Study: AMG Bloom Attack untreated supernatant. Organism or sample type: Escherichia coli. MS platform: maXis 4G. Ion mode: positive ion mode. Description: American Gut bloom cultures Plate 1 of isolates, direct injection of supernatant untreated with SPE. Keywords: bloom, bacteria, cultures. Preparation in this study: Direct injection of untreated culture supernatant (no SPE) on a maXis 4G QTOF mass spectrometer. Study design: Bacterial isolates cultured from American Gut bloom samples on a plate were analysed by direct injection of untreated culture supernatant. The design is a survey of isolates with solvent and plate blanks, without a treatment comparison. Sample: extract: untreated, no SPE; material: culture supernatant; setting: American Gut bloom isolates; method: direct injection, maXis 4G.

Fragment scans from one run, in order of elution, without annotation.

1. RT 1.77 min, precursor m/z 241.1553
- 241.1580 : 1.00
- 231.0669 : 0.18
- 229.0833 : 0.20
- 225.0838 : 0.21
- 224.7585 : 0.30
- 220.7459 : 0.17
- 220.0940 : 0.21
- 144.1049 : 0.17
- 131.0498 : 0.18
- 110.0708 : 0.29

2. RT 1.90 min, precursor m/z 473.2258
- 413.2414 : 0.04
- 249.0919 : 0.39
- 245.1138 : 0.39
- 229.1562 : 1.00
- 214.0536 : 0.23
- 168.0656 : 0.13
- 157.0997 : 0.14
- 151.0642 : 0.16
- 150.0557 : 0.14
- 124.0386 : 0.04

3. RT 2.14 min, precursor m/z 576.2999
- 576.3000 : 0.56
- 428.2160 : 0.25
- 419.7208 : 0.28
- 314.1718 : 1.00
- 266.1267 : 0.29
- 245.1308 : 0.19
- 235.1196 : 0.20
- 217.1212 : 0.39
- 155.0937 : 0.24
- 110.0719 : 0.23

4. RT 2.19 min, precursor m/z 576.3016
- 576.2998 : 0.65
- 428.2164 : 0.21
- 420.2220 : 0.16
- 419.7218 : 0.27
- 315.1754 : 0.19
- 314.1725 : 1.00
- 266.1258 : 0.23
- 245.1294 : 0.19
- 217.1211 : 0.32
- 110.0717 : 0.20

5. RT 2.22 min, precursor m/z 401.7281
- 396.2606 : 0.11
- 299.2089 : 0.24
- 245.1338 : 0.13
- 244.1306 : 1.00
- 227.1034 : 0.13
- 147.0770 : 0.28
- 136.0764 : 0.22
- 130.0515 : 0.12
- 129.1018 : 0.15
- 84.0813 : 0.34

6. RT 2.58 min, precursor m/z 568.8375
- 468.2442 : 0.04
- 339.2040 : 0.06
- 231.1166 : 0.13
- 230.1147 : 1.00
- 226.1194 : 0.19
- 213.0876 : 0.08
- 198.1252 : 0.06
- 186.1230 : 0.04
- 129.1028 : 0.07
- 86.0968 : 0.07

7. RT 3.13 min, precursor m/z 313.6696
- 301.1322 : 0.52
- 274.1360 : 0.22
- 273.1360 : 0.84
- 206.0577 : 0.46
- 188.0455 : 0.11
- 179.0643 : 0.13
- 178.0636 : 0.74
- 160.0542 : 0.14
- 116.0710 : 1.00
- 86.0955 : 0.23

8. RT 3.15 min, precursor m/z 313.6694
- 301.1323 : 0.40
- 274.1385 : 0.21
- 273.1366 : 1.00
- 206.0580 : 0.60
- 183.1427 : 0.26
- 179.0612 : 0.12
- 178.0625 : 0.83
- 160.0504 : 0.24
- 116.0691 : 0.51
- 86.0974 : 0.26

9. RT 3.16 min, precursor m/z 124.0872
- 124.0855 : 1.00
- 108.9602 : 0.11
- 106.0724 : 0.25
- 104.0595 : 0.07
- 96.0434 : 0.07
- 93.0504 : 0.09
- 84.9663 : 0.13
- 83.0588 : 0.09

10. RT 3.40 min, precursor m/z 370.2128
- 302.1313 : 0.18
- 301.1295 : 0.83
- 274.1384 : 0.20
- 273.1344 : 1.00
- 229.1549 : 0.50
- 206.0567 : 0.68
- 183.1538 : 0.21
- 178.0612 : 0.45
- 160.0516 : 0.21
- 86.0984 : 0.17

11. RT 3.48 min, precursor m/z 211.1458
- 211.1468 : 1.00
- 195.0935 : 0.05
- 184.1025 : 0.06
- 156.1442 : 0.06
- 154.0718 : 0.07
- 153.0675 : 0.05
- 140.0497 : 0.05
- 138.1298 : 0.19
- 114.0922 : 0.07
- 86.0978 : 0.15

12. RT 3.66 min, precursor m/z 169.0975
- 169.0995 : 1.00
- 156.8035 : 0.12
- 151.0879 : 0.17
- 146.0590 : 0.10
- 141.0982 : 0.19
- 133.0765 : 0.10
- 124.1119 : 0.12
- 119.0166 : 0.10
- 113.1096 : 0.26
- 98.0577 : 0.28

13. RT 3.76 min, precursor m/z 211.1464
- 211.1465 : 1.00
- 189.0019 : 0.06
- 183.1511 : 0.19
- 169.0700 : 0.06
- 154.0680 : 0.05
- 144.0020 : 0.05
- 138.1324 : 0.05
- 126.0815 : 0.05
- 98.0578 : 0.07
- 86.0952 : 0.17

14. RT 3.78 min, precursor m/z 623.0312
- 623.0316 : 1.00
- 540.0042 : 0.61
- 393.9742 : 0.34
- 351.9612 : 0.28
- 289.9430 : 0.30
- 247.9347 : 0.45
- 246.9218 : 0.39
- 245.9398 : 0.80
- 243.9414 : 0.41
- 212.9131 : 0.28

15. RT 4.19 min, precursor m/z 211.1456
- 211.1468 : 1.00
- 183.1291 : 0.05
- 170.0594 : 0.06
- 154.0748 : 0.09
- 140.0836 : 0.07
- 138.9974 : 0.05
- 138.1298 : 0.11
- 126.0737 : 0.04
- 107.0594 : 0.04
- 86.1001 : 0.11

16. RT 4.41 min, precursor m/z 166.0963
- 166.0995 : 1.00
- 162.0154 : 0.10
- 149.0276 : 0.20
- 147.0309 : 0.10
- 144.0003 : 0.14
- 133.0090 : 0.10
- 125.0698 : 0.14
- 124.0874 : 0.45
- 120.0792 : 0.36
- 84.9599 : 0.33

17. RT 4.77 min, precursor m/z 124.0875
- 124.0891 : 1.00
- 119.0196 : 0.02
- 106.0751 : 0.10
- 105.0440 : 0.04
- 102.9734 : 0.03
- 92.0106 : 0.05
- 84.9586 : 0.08
- 83.0602 : 0.09
- 81.0684 : 0.03
- 80.0598 : 0.05

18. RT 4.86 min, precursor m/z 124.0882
- 124.0885 : 1.00
- 106.0723 : 0.11
- 104.9242 : 0.05
- 83.0593 : 0.08

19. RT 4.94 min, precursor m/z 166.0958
- 166.0980 : 1.00
- 163.0041 : 0.18
- 149.0824 : 0.14
- 149.0654 : 0.16
- 125.0885 : 0.22
- 125.0764 : 0.18
- 124.0870 : 0.82
- 120.0834 : 0.30
- 107.0633 : 0.17
- 84.9530 : 0.18

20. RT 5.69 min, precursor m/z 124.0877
- 124.0881 : 1.00
- 106.0780 : 0.02

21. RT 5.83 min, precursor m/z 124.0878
- 124.0890 : 1.00
- 107.0266 : 0.04
- 106.0728 : 0.04
- 103.0751 : 0.02
- 102.9669 : 0.02
- 84.0449 : 0.02
- 83.0574 : 0.03

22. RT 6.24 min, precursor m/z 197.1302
- 197.1322 : 1.00
- 179.0180 : 0.07
- 169.1342 : 0.06
- 168.1013 : 0.04
- 154.0707 : 0.11
- 131.9526 : 0.04
- 119.9538 : 0.07
- 113.9424 : 0.05
- 112.0348 : 0.06
- 98.0616 : 0.05

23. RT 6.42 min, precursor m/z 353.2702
- 331.2997 : 0.70
- 314.2921 : 0.52
- 314.1773 : 0.55
- 313.2830 : 0.61
- 294.8412 : 0.52
- 214.0460 : 0.52
- 132.8825 : 0.64
- 131.0898 : 0.85
- 118.0282 : 0.58
- 83.0466 : 1.00

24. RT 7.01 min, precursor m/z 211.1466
- 211.1475 : 1.00
- 183.1439 : 0.05
- 170.1940 : 0.07
- 169.1036 : 0.06
- 139.1349 : 0.05
- 114.0897 : 0.12
- 98.0598 : 0.07
- 87.1024 : 0.04
- 86.0990 : 0.06
- 82.0670 : 0.06

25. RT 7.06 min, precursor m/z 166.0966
- 166.0970 : 1.00
- 148.0835 : 0.07
- 126.0674 : 0.07
- 124.0875 : 0.96
- 124.0666 : 0.07
- 123.0738 : 0.06
- 121.0817 : 0.08
- 120.0826 : 0.32
- 108.0631 : 0.06
- 103.0570 : 0.10

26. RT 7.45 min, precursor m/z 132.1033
- 132.1042 : 0.30
- 120.0274 : 0.08
- 116.0371 : 0.11
- 111.0214 : 0.07
- 109.0213 : 0.08
- 106.0196 : 0.21
- 87.0894 : 0.07
- 86.0963 : 1.00
- 86.0064 : 0.10

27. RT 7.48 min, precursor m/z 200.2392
- 200.2400 : 1.00
- 159.0923 : 0.09
- 152.1060 : 0.06

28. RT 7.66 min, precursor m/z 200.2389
- 200.2402 : 1.00
- 155.1208 : 0.07
- 153.0643 : 0.04
- 146.9380 : 0.05
- 143.1492 : 0.05
- 133.0759 : 0.07
- 86.0982 : 0.04
- 82.9477 : 0.06
- 80.9489 : 0.05

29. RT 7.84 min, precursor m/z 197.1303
- 197.1275 : 1.00
- 154.0727 : 0.08
- 138.0467 : 0.08
- 131.9555 : 0.13
- 111.0950 : 0.12
- 109.0928 : 0.08
- 101.0745 : 0.11
- 98.0654 : 0.10
- 84.0822 : 0.08
- 80.9498 : 0.24

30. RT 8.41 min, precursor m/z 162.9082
- 148.0852 : 1.00
- 134.0794 : 0.46
- 124.0865 : 0.60
- 123.0537 : 0.40
- 122.0887 : 0.56
- 118.0657 : 0.37
- 107.0596 : 1.00
- 106.0653 : 0.33
- 83.0610 : 0.58
- 80.0448 : 0.77

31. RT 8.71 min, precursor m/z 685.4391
- 685.4387 : 1.00
- 671.3437 : 0.05
- 460.7097 : 0.05
- 338.9490 : 0.04
- 274.1017 : 0.04
- 190.9015 : 0.06
- 184.8996 : 0.04
- 162.0537 : 0.04
- 144.0765 : 0.05
- 80.9485 : 0.07

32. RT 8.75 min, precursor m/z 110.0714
- 110.0699 : 1.00
- 83.0640 : 0.09

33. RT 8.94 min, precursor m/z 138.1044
- 123.0791 : 0.28
- 120.0562 : 0.25
- 109.0763 : 0.25
- 80.9479 : 1.00

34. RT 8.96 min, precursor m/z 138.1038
- 138.1012 : 1.00
- 122.0765 : 0.04
- 120.0658 : 0.06
- 110.0671 : 0.06
- 98.0725 : 0.05
- 87.0919 : 0.04
- 80.9469 : 0.05

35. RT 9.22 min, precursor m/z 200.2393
- 200.2394 : 1.00
- 184.0768 : 0.09
- 164.9276 : 0.06
- 144.1192 : 0.11
- 103.0505 : 0.07
- 101.9625 : 0.06
- 91.9647 : 0.04
- 82.9441 : 0.06

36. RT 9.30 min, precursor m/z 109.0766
- 109.0771 : 1.00
- 108.0800 : 0.21
- 108.0485 : 0.06
- 108.0344 : 0.07

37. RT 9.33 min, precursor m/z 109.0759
- 109.0759 : 1.00
- 93.0448 : 0.05

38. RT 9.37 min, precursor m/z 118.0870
- 118.0885 : 1.00
- 106.0244 : 0.11

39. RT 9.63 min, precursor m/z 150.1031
- 150.1014 : 1.00
- 134.0508 : 0.08
- 129.9604 : 0.11
- 110.0657 : 0.08
- 109.0726 : 0.10
- 85.0798 : 0.08
- 80.9489 : 0.49

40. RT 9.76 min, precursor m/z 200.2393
- 200.2369 : 1.00
- 181.0604 : 0.05
- 156.1790 : 0.09
- 130.0640 : 0.21
- 89.9944 : 0.10
- 87.0930 : 0.09
- 80.9490 : 0.10

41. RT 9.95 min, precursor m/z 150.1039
- 150.1059 : 1.00
- 122.0843 : 0.07
- 110.0653 : 0.09
- 107.9652 : 0.08
- 106.0614 : 0.09
- 97.0763 : 0.07
- 82.0592 : 0.04
- 80.9490 : 0.14
- 79.0540 : 0.06
- 78.0300 : 0.05

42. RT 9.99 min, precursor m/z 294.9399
- 254.2882 : 0.28
- 213.1142 : 0.18
- 184.0655 : 0.16
- 172.0210 : 0.14
- 160.0576 : 0.15
- 159.1023 : 0.13
- 158.9626 : 0.33
- 131.0420 : 0.12
- 125.1372 : 0.12
- 90.9775 : 1.00

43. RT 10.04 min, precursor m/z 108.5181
- 107.0170 : 0.25
- 106.0186 : 0.14
- 105.0151 : 0.15
- 99.9490 : 0.13
- 98.0130 : 0.28
- 97.0108 : 0.21
- 96.9970 : 0.17
- 96.0101 : 1.00
- 87.0028 : 0.56
- 86.0078 : 0.12

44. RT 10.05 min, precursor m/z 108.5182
- 106.0171 : 0.10
- 105.0134 : 0.11
- 98.0131 : 0.11
- 97.0135 : 0.07
- 96.0100 : 0.87
- 95.0100 : 0.05
- 88.0052 : 0.08
- 87.0047 : 1.00
- 86.0074 : 0.05
- 77.9985 : 0.06

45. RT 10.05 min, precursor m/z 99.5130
- 98.0068 : 0.24
- 97.0096 : 1.00
- 96.0103 : 0.35
- 93.0031 : 0.05
- 90.9493 : 0.07
- 89.0037 : 0.12
- 88.0028 : 0.18
- 87.0047 : 0.66
- 86.9811 : 0.05
- 79.0007 : 0.10

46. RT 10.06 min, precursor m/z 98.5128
- 97.0101 : 0.59
- 96.0095 : 0.90
- 95.0138 : 0.07
- 88.9529 : 0.05
- 88.0045 : 0.13
- 87.0518 : 0.02
- 87.0048 : 1.00
- 86.0076 : 0.07
- 77.9989 : 0.08

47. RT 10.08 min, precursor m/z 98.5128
- 97.0103 : 0.37
- 96.0103 : 0.85
- 95.0116 : 0.05
- 90.9499 : 0.05
- 88.0045 : 0.18
- 87.0046 : 1.00
- 86.0070 : 0.06
- 77.9996 : 0.07

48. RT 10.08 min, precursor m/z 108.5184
- 105.0167 : 0.06
- 99.0134 : 0.04
- 98.0146 : 0.03
- 96.0101 : 0.83
- 95.0130 : 0.11
- 88.0064 : 0.04
- 87.0043 : 1.00
- 86.0079 : 0.07
- 82.9965 : 0.02
- 77.9988 : 0.06

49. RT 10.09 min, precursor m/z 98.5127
- 97.0100 : 0.18
- 96.0103 : 0.89
- 95.0149 : 0.05
- 90.9484 : 0.09
- 88.0230 : 0.03
- 88.0055 : 0.04
- 87.0051 : 1.00
- 86.0066 : 0.04
- 79.0005 : 0.03
- 77.9986 : 0.07

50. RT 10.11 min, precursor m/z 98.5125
- 97.0100 : 0.12
- 96.0096 : 0.89
- 95.0111 : 0.05
- 90.9485 : 0.05
- 88.0052 : 0.06
- 87.0047 : 1.00
- 86.0052 : 0.04
- 77.9998 : 0.07

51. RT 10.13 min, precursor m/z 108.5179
- 105.0155 : 0.10
- 99.0147 : 0.04
- 98.0155 : 0.02
- 97.0085 : 0.02
- 96.0095 : 0.77
- 95.0118 : 0.06
- 87.0048 : 1.00
- 86.0063 : 0.12
- 82.9965 : 0.02
- 77.9983 : 0.06

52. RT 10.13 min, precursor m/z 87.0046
- 87.0049 : 0.62
- 86.0060 : 1.00

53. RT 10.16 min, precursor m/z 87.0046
- 87.0057 : 1.00
- 82.9667 : 0.12

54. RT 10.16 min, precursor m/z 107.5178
- 104.0160 : 0.02
- 97.9507 : 0.06
- 96.0100 : 0.43
- 95.0120 : 0.42
- 90.9489 : 0.04
- 88.9306 : 0.04
- 87.0034 : 0.36
- 86.0066 : 1.00
- 78.0021 : 0.07

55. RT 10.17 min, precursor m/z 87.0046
- 87.0042 : 1.00
- 85.0049 : 0.10
- 84.0010 : 0.06
- 81.9987 : 0.07
- 77.9985 : 0.14
- 77.0021 : 0.08

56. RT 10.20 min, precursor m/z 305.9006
- 283.8577 : 0.22
- 282.8834 : 1.00
- 264.8713 : 0.20
- 258.8893 : 0.16
- 253.8885 : 0.27
- 226.8983 : 0.64
- 208.8862 : 0.26
- 190.8764 : 0.31
- 179.8821 : 0.24
- 162.8814 : 0.18

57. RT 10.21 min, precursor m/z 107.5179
- 105.0172 : 0.06
- 101.9406 : 0.04
- 97.0121 : 0.05
- 96.0112 : 0.30
- 95.0123 : 0.51
- 88.9302 : 0.12
- 87.0058 : 0.31
- 86.0072 : 1.00
- 78.0015 : 0.06
- 77.0024 : 0.11

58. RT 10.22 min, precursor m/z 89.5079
- 87.0048 : 1.00
- 86.0077 : 0.05
- 77.9999 : 0.05

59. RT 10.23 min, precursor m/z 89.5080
- 87.0049 : 1.00
- 77.9999 : 0.06

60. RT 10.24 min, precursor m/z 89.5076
- 87.0046 : 1.00
- 86.0066 : 0.05
- 77.9991 : 0.05

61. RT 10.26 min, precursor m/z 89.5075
- 87.0041 : 1.00
- 86.0066 : 0.03
- 78.0006 : 0.08

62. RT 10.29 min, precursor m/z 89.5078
- 87.0048 : 1.00
- 86.0074 : 0.03
- 77.9994 : 0.06

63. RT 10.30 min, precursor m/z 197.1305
- 197.1312 : 1.00
- 180.0254 : 0.07
- 175.9864 : 0.09
- 172.9576 : 0.16
- 169.1371 : 0.20
- 154.0616 : 0.11
- 153.0691 : 0.17
- 143.9776 : 0.10
- 125.9647 : 0.12
- 100.0742 : 0.07

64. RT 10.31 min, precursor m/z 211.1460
- 211.1468 : 1.00
- 192.9553 : 0.11
- 183.1500 : 0.11
- 168.9289 : 0.10
- 154.0757 : 0.08
- 138.1275 : 0.11
- 131.9290 : 0.06
- 115.0544 : 0.06
- 98.0611 : 0.10
- 84.9556 : 0.10

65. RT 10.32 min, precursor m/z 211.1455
- 211.1428 : 1.00
- 188.9271 : 0.16
- 169.9496 : 0.11
- 169.0815 : 0.12
- 154.0717 : 0.11
- 138.1243 : 0.11
- 137.9646 : 0.11
- 123.1012 : 0.12
- 98.0609 : 0.19
- 86.0956 : 0.11

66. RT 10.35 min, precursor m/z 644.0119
- 644.0112 : 1.00
- 561.4459 : 0.15
- 520.4503 : 0.18
- 468.9526 : 0.16
- 446.8531 : 0.17
- 407.7208 : 0.14
- 397.7961 : 0.15
- 343.8629 : 0.16
- 329.0708 : 0.14
- 262.9041 : 0.16

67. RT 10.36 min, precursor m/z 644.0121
- 644.0060 : 1.00
- 584.5344 : 0.10
- 567.1015 : 0.12
- 557.2507 : 0.12
- 459.7370 : 0.11
- 422.2190 : 0.10
- 405.7023 : 0.12
- 397.3912 : 0.10
- 274.9239 : 0.12
- 163.9815 : 0.11

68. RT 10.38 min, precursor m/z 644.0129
- 644.0080 : 1.00
- 527.7606 : 0.11
- 526.2404 : 0.16
- 500.9654 : 0.11
- 475.3971 : 0.11
- 469.8437 : 0.10
- 368.8608 : 0.10
- 281.8514 : 0.10
- 266.8873 : 0.12
- 210.9486 : 0.10

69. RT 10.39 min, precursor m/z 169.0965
- 169.0997 : 1.00
- 141.1049 : 0.13
- 136.0160 : 0.10
- 133.0787 : 0.10
- 129.9795 : 0.10
- 128.9902 : 0.10
- 122.0795 : 0.12
- 98.9745 : 0.10
- 96.0797 : 0.09
- 84.9612 : 0.27

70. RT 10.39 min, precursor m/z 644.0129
- 644.0145 : 1.00
- 572.2924 : 0.11
- 568.2008 : 0.10
- 545.1461 : 0.11
- 461.4043 : 0.12
- 411.7037 : 0.10
- 282.8600 : 0.14
- 230.0259 : 0.10
- 218.8380 : 0.10
- 127.8904 : 0.09

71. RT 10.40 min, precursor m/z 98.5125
- 96.1027 : 0.02
- 96.0101 : 0.86
- 90.9481 : 0.16
- 90.0745 : 0.04
- 89.9591 : 0.05
- 88.0065 : 0.05
- 87.0045 : 1.00
- 77.9992 : 0.16
- 77.0012 : 0.06

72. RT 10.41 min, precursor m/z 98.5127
- 96.0095 : 1.00
- 95.9887 : 0.05
- 95.0150 : 0.11
- 87.0055 : 0.74

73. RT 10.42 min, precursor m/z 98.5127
- 97.0112 : 0.10
- 96.0096 : 0.60
- 95.0628 : 0.03
- 90.9425 : 0.05
- 87.0054 : 1.00
- 86.0067 : 0.12
- 77.9996 : 0.18

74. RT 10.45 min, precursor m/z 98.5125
- 97.0067 : 0.16
- 96.0103 : 0.51
- 95.0128 : 0.05
- 90.9454 : 0.04
- 87.0042 : 1.00
- 82.9973 : 0.06
- 77.9993 : 0.05
- 74.9721 : 0.03

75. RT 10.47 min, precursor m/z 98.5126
- 97.0100 : 0.05
- 96.0107 : 0.28
- 90.9403 : 0.05
- 88.0066 : 0.03
- 87.0042 : 1.00
- 77.9928 : 0.03

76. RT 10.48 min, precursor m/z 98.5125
- 97.0090 : 0.16
- 96.0098 : 1.00
- 93.0110 : 0.07
- 89.0062 : 0.05
- 87.0046 : 0.92
- 86.0055 : 0.11
- 82.9594 : 0.05
- 80.9736 : 0.05

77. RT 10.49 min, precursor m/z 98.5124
- 96.0091 : 1.00
- 95.9227 : 0.05
- 90.9469 : 0.06
- 88.0218 : 0.10
- 88.0024 : 0.07
- 87.0051 : 0.98
- 86.0099 : 0.09

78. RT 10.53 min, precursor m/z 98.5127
- 96.0088 : 0.70
- 87.0057 : 1.00
- 86.9793 : 0.11
- 77.9976 : 0.08

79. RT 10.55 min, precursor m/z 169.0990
- 169.0979 : 1.00
- 147.9621 : 0.11
- 142.9773 : 0.09
- 132.9500 : 0.10
- 131.9733 : 0.10
- 130.0075 : 0.09
- 126.9679 : 0.09
- 120.9768 : 0.12
- 109.0692 : 0.13
- 84.9650 : 0.13

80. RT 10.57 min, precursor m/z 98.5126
- 96.0083 : 0.40
- 90.9450 : 0.05
- 88.0047 : 0.08
- 87.0051 : 1.00
- 82.9970 : 0.07

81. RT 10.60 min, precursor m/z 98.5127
- 96.0099 : 0.57
- 88.0230 : 0.05
- 87.0044 : 1.00
- 82.9961 : 0.06
- 77.9996 : 0.21

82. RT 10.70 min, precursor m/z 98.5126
- 96.0117 : 0.66
- 87.0035 : 1.00

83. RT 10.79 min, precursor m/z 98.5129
- 97.0111 : 0.06
- 96.0098 : 0.48
- 95.0117 : 0.05
- 88.0231 : 0.04
- 87.0294 : 0.08
- 87.0039 : 1.00
- 86.0053 : 0.05
- 78.0001 : 0.10

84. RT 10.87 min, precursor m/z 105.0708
- 105.0713 : 1.00
- 103.0531 : 0.17

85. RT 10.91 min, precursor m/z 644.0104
- 644.0134 : 1.00
- 493.5282 : 0.09
- 350.3206 : 0.09
- 338.9109 : 0.13
- 279.7848 : 0.18
- 276.9862 : 0.09
- 250.9394 : 0.11
- 249.0010 : 0.09
- 233.1243 : 0.11
- 170.9319 : 0.09

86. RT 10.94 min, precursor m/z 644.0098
- 644.0020 : 1.00
- 594.7315 : 0.13
- 499.3546 : 0.16
- 478.8736 : 0.13
- 468.9595 : 0.13
- 467.7316 : 0.14
- 459.4278 : 0.13
- 351.9039 : 0.12
- 276.0675 : 0.13
- 251.1425 : 0.12

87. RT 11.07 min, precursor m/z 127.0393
- 127.0419 : 1.00
- 120.9747 : 0.06
- 118.0302 : 0.11
- 110.0125 : 0.06
- 109.0276 : 0.06
- 102.9690 : 0.11
- 99.0156 : 0.12
- 93.9981 : 0.06
- 84.9586 : 0.14
- 84.0443 : 0.11

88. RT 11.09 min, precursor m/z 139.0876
- 139.0888 : 1.00
- 122.0811 : 0.07
- 121.0744 : 0.14
- 121.0564 : 0.07
- 120.0492 : 0.04
- 109.0630 : 0.06
- 109.0279 : 0.12
- 108.0704 : 0.17
- 98.0194 : 0.04

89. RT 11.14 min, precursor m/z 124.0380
- 124.0395 : 0.17
- 107.0801 : 0.25
- 106.0704 : 1.00
- 105.0701 : 0.31
- 99.9486 : 0.21
- 96.0636 : 0.35
- 84.9577 : 0.22
- 83.0619 : 0.23
- 81.0563 : 0.22

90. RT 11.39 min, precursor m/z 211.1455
- 211.1467 : 1.00
- 183.1509 : 0.14
- 169.0768 : 0.05
- 155.0784 : 0.05
- 154.0708 : 0.06
- 138.1350 : 0.10
- 138.1167 : 0.05
- 127.0908 : 0.09
- 101.0410 : 0.05
- 86.0956 : 0.27

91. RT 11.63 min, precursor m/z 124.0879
- 124.0874 : 1.00
- 107.0538 : 0.02
- 106.0701 : 0.03
- 99.9487 : 0.02
- 83.0612 : 0.04

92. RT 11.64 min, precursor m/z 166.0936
- 166.0972 : 0.70
- 148.0915 : 0.24
- 147.0862 : 0.08
- 126.0692 : 0.08
- 125.0877 : 0.24
- 124.0895 : 0.54
- 120.0809 : 1.00
- 120.0471 : 0.08
- 107.0506 : 0.15
- 95.0872 : 0.07

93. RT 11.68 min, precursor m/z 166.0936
- 166.0946 : 1.00
- 150.0704 : 0.11
- 149.0652 : 0.10
- 139.0990 : 0.07
- 125.0833 : 0.10
- 124.0872 : 0.54
- 121.0831 : 0.07
- 120.0816 : 0.70
- 107.0489 : 0.08
- 84.0502 : 0.07

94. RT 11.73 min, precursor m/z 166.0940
- 166.0966 : 1.00
- 148.0786 : 0.06
- 126.0853 : 0.05
- 125.0749 : 0.09
- 124.0865 : 0.72
- 121.0929 : 0.06
- 120.0800 : 0.72
- 104.0567 : 0.06
- 95.0571 : 0.05
- 79.0547 : 0.05

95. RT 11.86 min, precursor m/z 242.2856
- 242.2881 : 1.00
- 184.9631 : 0.04
- 179.0848 : 0.03
- 160.0423 : 0.08
- 115.9811 : 0.05
- 113.9395 : 0.06
- 101.0728 : 0.06
- 85.1029 : 0.21

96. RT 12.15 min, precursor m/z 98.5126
- 97.0100 : 0.12
- 96.0094 : 0.71
- 95.0087 : 0.13
- 89.0090 : 0.18
- 87.0040 : 1.00

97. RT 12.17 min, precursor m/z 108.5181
- 105.0151 : 0.24
- 98.1025 : 0.08
- 98.0129 : 0.18
- 97.0129 : 0.08
- 96.0083 : 0.41
- 95.0122 : 0.06
- 93.0482 : 0.06
- 87.0050 : 1.00
- 85.0069 : 0.06
- 77.9983 : 0.06

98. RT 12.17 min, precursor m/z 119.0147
- 113.9658 : 0.85
- 112.9685 : 0.28
- 112.9537 : 0.40
- 97.0089 : 0.76
- 94.9427 : 0.50
- 94.9279 : 0.33
- 85.0762 : 0.47
- 76.9333 : 1.00

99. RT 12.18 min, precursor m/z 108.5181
- 105.0614 : 0.05
- 105.0139 : 0.47
- 99.9453 : 0.13
- 98.0157 : 0.18
- 97.0064 : 0.06
- 96.0095 : 1.00
- 94.0112 : 0.08
- 87.0037 : 0.97
- 77.9975 : 0.40

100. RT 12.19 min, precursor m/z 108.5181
- 106.0238 : 0.06
- 105.0218 : 0.07
- 98.0127 : 0.06
- 97.9491 : 0.08
- 97.0093 : 0.16
- 96.0093 : 1.00
- 92.0040 : 0.09
- 90.8997 : 0.06
- 87.0056 : 0.62
- 77.9987 : 0.09

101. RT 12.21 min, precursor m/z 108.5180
- 107.0123 : 0.14
- 106.0138 : 0.23
- 99.0060 : 0.14
- 97.0076 : 0.13
- 96.0113 : 0.87
- 95.0119 : 0.26
- 87.0054 : 1.00
- 86.0065 : 0.12
- 82.9995 : 0.17
- 78.9942 : 0.15

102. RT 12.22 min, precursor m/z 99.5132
- 98.0089 : 0.07
- 97.0101 : 1.00
- 96.0090 : 0.11
- 89.9529 : 0.03
- 89.0029 : 0.07
- 88.0050 : 0.23
- 87.0044 : 0.21
- 77.9949 : 0.04

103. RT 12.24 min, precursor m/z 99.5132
- 98.0080 : 0.12
- 97.0824 : 0.09
- 97.0107 : 1.00
- 96.0101 : 0.50
- 94.0034 : 0.05
- 89.0007 : 0.09
- 88.0042 : 0.66
- 87.0636 : 0.08
- 87.0030 : 0.30
- 74.9370 : 0.07

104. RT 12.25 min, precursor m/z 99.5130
- 98.0099 : 0.21
- 97.0103 : 1.00
- 96.0090 : 0.77
- 88.0055 : 0.63
- 87.0034 : 0.65
- 78.9986 : 0.15

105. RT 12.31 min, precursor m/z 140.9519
- 140.9522 : 1.00
- 134.9806 : 0.05
- 128.9500 : 0.14
- 128.0248 : 0.08
- 126.0366 : 0.08
- 125.0984 : 0.05
- 119.9524 : 0.09
- 115.9620 : 0.11
- 97.9736 : 0.06
- 82.0248 : 0.06

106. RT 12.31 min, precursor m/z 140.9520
- 140.9525 : 1.00
- 139.0883 : 0.07
- 131.9717 : 0.06
- 126.9663 : 0.07
- 117.9386 : 0.15
- 116.9723 : 0.08
- 111.0458 : 0.04
- 96.9668 : 0.06
- 88.9520 : 0.05
- 82.0252 : 0.07

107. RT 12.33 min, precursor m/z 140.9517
- 140.9509 : 1.00
- 136.9578 : 0.05
- 133.9316 : 0.06
- 131.9750 : 0.10
- 128.9533 : 0.04
- 117.9384 : 0.03
- 117.0373 : 0.03
- 102.9558 : 0.07
- 98.0652 : 0.05
- 82.0294 : 0.04

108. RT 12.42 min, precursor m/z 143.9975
- 143.9995 : 0.22
- 139.0156 : 0.11
- 131.0023 : 0.14
- 121.9602 : 0.13
- 119.9626 : 0.11
- 116.9997 : 0.15
- 102.9698 : 0.16
- 89.9676 : 0.13
- 85.9650 : 0.11
- 84.9595 : 1.00

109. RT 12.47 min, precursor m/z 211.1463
- 211.1462 : 1.00
- 197.0979 : 0.12
- 185.1715 : 0.11
- 173.0185 : 0.11
- 170.1916 : 0.15
- 169.9461 : 0.14
- 149.9423 : 0.09
- 140.0496 : 0.10
- 135.0574 : 0.17
- 79.0568 : 0.10

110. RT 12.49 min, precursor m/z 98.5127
- 97.0066 : 0.03
- 96.0978 : 0.03
- 96.0105 : 0.80
- 90.9500 : 0.03
- 89.9579 : 0.03
- 88.0232 : 0.04
- 87.0045 : 1.00
- 86.0082 : 0.04
- 78.0007 : 0.03
- 77.0030 : 0.03

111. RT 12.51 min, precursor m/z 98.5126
- 97.0117 : 0.04
- 96.1066 : 0.04
- 96.0101 : 1.00
- 95.0114 : 0.06
- 90.9450 : 0.05
- 87.1029 : 0.03
- 87.0663 : 0.03
- 87.0043 : 0.93
- 86.9726 : 0.03
- 77.9999 : 0.11

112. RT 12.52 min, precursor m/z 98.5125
- 97.0089 : 0.04
- 96.0100 : 0.88
- 95.0127 : 0.03
- 90.9462 : 0.02
- 87.0046 : 1.00
- 78.0007 : 0.07

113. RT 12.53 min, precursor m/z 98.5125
- 97.0116 : 0.03
- 96.0101 : 0.84
- 95.0114 : 0.03
- 90.9488 : 0.04
- 89.9624 : 0.02
- 87.0041 : 1.00
- 78.0001 : 0.04

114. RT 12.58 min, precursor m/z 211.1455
- 211.1428 : 1.00
- 189.0827 : 0.09
- 183.1485 : 0.12
- 167.9628 : 0.09
- 150.9420 : 0.10
- 149.9372 : 0.23
- 131.9230 : 0.09
- 98.0611 : 0.13
- 87.0997 : 0.08
- 86.0982 : 0.18

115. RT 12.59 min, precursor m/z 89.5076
- 87.0045 : 1.00
- 86.0046 : 0.03
- 77.9993 : 0.06

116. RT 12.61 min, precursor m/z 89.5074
- 87.0048 : 1.00
- 77.9995 : 0.09

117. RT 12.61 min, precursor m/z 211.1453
- 211.1476 : 1.00
- 168.9399 : 0.13
- 161.9919 : 0.12
- 149.9425 : 0.37
- 143.9984 : 0.28
- 137.0719 : 0.10
- 132.9933 : 0.11
- 98.0588 : 0.29
- 90.9048 : 0.19
- 87.0940 : 0.10

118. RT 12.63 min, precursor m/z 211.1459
- 211.1469 : 1.00
- 190.9322 : 0.11
- 166.0038 : 0.17
- 165.0094 : 0.12
- 143.9839 : 0.11
- 132.9763 : 0.16
- 131.9295 : 0.24
- 114.0943 : 0.15
- 86.0969 : 0.44
- 84.9519 : 0.13
